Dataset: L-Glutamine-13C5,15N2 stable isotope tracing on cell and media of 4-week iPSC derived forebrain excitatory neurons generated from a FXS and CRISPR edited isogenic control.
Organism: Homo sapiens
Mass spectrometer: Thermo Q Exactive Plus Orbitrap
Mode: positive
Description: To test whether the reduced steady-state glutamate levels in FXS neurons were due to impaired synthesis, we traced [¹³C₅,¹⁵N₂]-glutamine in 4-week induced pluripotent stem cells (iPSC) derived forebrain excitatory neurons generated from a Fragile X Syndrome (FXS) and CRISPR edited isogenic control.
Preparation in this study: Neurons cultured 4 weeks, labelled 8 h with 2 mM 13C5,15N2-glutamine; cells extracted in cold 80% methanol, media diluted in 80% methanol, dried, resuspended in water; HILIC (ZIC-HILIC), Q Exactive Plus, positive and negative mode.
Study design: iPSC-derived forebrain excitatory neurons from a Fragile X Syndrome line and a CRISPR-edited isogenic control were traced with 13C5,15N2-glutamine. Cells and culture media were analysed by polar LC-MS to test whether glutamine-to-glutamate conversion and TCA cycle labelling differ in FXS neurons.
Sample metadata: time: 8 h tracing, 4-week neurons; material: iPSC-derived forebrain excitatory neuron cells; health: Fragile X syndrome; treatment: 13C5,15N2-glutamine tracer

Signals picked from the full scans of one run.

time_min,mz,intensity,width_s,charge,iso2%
16.12,184.108,5.1e4,63,-,-
16.12,151.035,4.1e4,16,-,-
16.12,150.077,4.1e4,20,-,-
16.15,105.070,5.9e4,20,-,-
16.17,170.081,5.6e4,20,-,-
16.20,105.034,8.2e4,71,-,-
16.20,183.149,5.5e4,14,-,-
16.20,311.269,4.9e4,20,-,-
16.22,170.097,5.8e4,46,-,-
16.22,127.062,5.6e4,26,-,-
16.22,297.242,5.6e4,34,-,-
16.24,132.115,5.4e4,13,-,-
16.24,125.091,4.6e4,13,-,-
16.24,133.080,4.6e4,14,-,-
16.24,161.082,4.5e4,14,-,-
16.24,212.128,4.3e4,14,-,-
16.27,141.077,6.7e4,22,-,-
16.27,112.040,5.9e4,29,-,-
16.27,111.075,5.5e4,14,-,-
16.27,198.149,5.1e4,13,-,-
16.27,96.064,4.9e4,10,-,-
16.29,292.908,1.8e5,45,-,-
16.29,250.892,1.2e5,32,-,-
16.29,188.942,6.4e4,133,-,-
16.29,142.061,5.4e4,16,-,-
16.29,146.926,4.7e4,20,-,-
16.32,202.922,1.9e5,88,-,-
16.32,268.893,9.2e4,39,-,-
16.32,184.920,7.4e4,40,-,-
16.32,238.180,5.5e4,11,-,-
16.32,71.061,4.6e4,10,-,-
16.34,144.927,5.6e5,176,-,-
16.34,115.076,5.5e4,13,-,-
16.34,183.149,4.4e4,6,-,-
16.36,211.108,5.1e4,17,-,-
16.39,226.936,2.9e5,45,-,-
16.39,218.949,8.0e4,42,-,-
16.39,374.856,5.2e4,9,-,-
16.39,226.904,4.6e4,16,-,-
16.41,74.098,2.5e5,14,-,-
